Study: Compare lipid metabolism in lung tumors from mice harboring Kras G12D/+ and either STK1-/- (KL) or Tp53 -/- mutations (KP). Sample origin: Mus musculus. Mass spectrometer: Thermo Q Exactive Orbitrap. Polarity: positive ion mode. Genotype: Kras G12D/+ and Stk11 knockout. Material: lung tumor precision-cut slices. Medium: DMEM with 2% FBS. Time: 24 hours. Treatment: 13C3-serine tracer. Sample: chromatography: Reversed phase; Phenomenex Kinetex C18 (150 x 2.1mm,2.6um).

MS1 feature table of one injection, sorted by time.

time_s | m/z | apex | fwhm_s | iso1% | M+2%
832 | 871.689 | 8.8e5 | 9 | - | -
832 | 600.556 | 3.7e6 | 6 | 47 | -
832 | 611.539 | 3.5e6 | 6 | 49 | 11
832 | 736.608 | 7.3e5 | 10 | - | -
833 | 670.576 | 5.9e6 | 6 | - | -
833 | 758.605 | 4.3e6 | 7 | 50 | -
833 | 643.527 | 3.8e6 | 6 | 58 | -
833 | 874.653 | 1.1e6 | 16 | - | -
833 | 944.770 | 7.4e5 | 16 | - | -
833 | 849.763 | 7.3e5 | 5 | - | -
833 | 952.743 | 8.4e6 | 13 | 37 | -
833 | 565.518 | 6.6e6 | 6 | 43 | 14
833 | 859.794 | 3.4e6 | 16 | - | -
833 | 953.826 | 2.9e6 | 13 | - | -
833 | 891.727 | 1.3e6 | 14 | - | -
833 | 738.603 | 1.3e6 | 10 | - | -
833 | 889.840 | 8.8e5 | 15 | - | -
834 | 1006.880 | 8.5e5 | 12 | - | -
834 | 1079.945 | 7.5e5 | 21 | - | -
834 | 942.694 | 5.3e6 | 6 | 56 | 25
834 | 523.508 | 2.0e6 | 6 | 42 | -
834 | 929.758 | 1.6e6 | 10 | - | -
834 | 541.518 | 1.3e6 | 4 | - | -
834 | 632.624 | 1.3e6 | 7 | - | -
834 | 622.548 | 1.1e6 | 12 | - | -
834 | 644.597 | 8.1e5 | 6 | - | -
834 | 988.769 | 7.5e5 | 7 | - | -
835 | 858.791 | 5.6e6 | 16 | - | -
835 | 876.781 | 5.0e6 | 15 | 20 | -
835 | 842.719 | 4.6e6 | 8 | 84 | 38
835 | 893.700 | 4.5e6 | 11 | - | -
835 | 809.625 | 2.6e6 | 13 | 47 | -
835 | 800.654 | 2.4e6 | 8 | 43 | -
835 | 830.662 | 2.1e6 | 9 | 47 | -
835 | 654.555 | 1.6e6 | 8 | - | -
835 | 933.769 | 1.4e6 | 7 | - | -
835 | 558.545 | 1.2e6 | 5 | - | -
835 | 672.616 | 1.1e6 | 5 | - | -
835 | 962.854 | 1.0e6 | 18 | - | -
835 | 978.838 | 8.9e5 | 28 | - | -
